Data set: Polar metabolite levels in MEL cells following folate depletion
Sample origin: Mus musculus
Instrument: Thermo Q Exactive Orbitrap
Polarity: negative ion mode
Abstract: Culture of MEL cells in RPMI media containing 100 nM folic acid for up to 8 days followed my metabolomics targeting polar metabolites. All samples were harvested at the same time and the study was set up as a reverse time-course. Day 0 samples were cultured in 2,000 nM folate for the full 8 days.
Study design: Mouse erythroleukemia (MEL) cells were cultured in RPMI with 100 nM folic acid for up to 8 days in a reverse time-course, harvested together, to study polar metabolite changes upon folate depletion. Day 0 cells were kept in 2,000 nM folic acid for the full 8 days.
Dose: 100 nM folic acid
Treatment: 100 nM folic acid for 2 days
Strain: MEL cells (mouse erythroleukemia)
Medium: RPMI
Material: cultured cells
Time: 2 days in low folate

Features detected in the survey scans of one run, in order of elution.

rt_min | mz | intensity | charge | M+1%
11.43 | 254.044 | 4.8e4 | - | -
11.43 | 288.997 | 3.6e4 | - | -
11.43 | 135.072 | 3.5e4 | - | -
11.47 | 361.019 | 4.2e5 | 1 | 10
11.47 | 186.047 | 4.1e5 | 2 | 13
11.47 | 331.008 | 3.5e5 | - | -
11.47 | 535.086 | 2.5e5 | 2 | 42
11.47 | 232.953 | 2.1e5 | - | -
11.47 | 160.963 | 1.6e5 | - | -
11.47 | 254.992 | 1.4e5 | - | -
11.47 | 340.969 | 1.3e5 | - | -
11.47 | 370.980 | 1.3e5 | - | -
11.47 | 262.964 | 1.3e5 | - | -
11.47 | 288.960 | 1.1e5 | - | -
11.47 | 428.086 | 1.1e5 | - | -
11.47 | 241.058 | 9.9e4 | - | -
11.47 | 360.106 | 6.8e4 | - | -
11.47 | 337.001 | 6.6e4 | - | -
11.47 | 395.025 | 6.4e4 | - | -
11.47 | 145.051 | 4.7e4 | - | -
11.47 | 728.101 | 4.5e4 | - | -
11.47 | 144.067 | 4.4e4 | - | -
11.47 | 130.015 | 4.1e4 | - | -
11.47 | 166.976 | 3.9e4 | - | -
11.47 | 158.010 | 3.3e4 | - | -
11.51 | 332.022 | 4.0e5 | 1 | 15
11.51 | 112.988 | 2.2e5 | - | -
11.51 | 206.968 | 1.3e5 | - | -
11.51 | 395.083 | 1.0e5 | - | -
11.51 | 226.943 | 1.0e5 | - | -
11.51 | 371.540 | 9.8e4 | - | -
11.51 | 471.079 | 9.5e4 | - | -
11.51 | 559.096 | 6.9e4 | - | -
11.51 | 366.938 | 5.6e4 | - | -
11.51 | 156.067 | 4.2e4 | - | -
11.51 | 136.965 | 4.1e4 | - | -
11.51 | 310.931 | 4.0e4 | - | -
11.51 | 154.999 | 4.0e4 | - | -
11.51 | 135.045 | 3.6e4 | - | -
11.51 | 481.002 | 3.3e4 | - | -
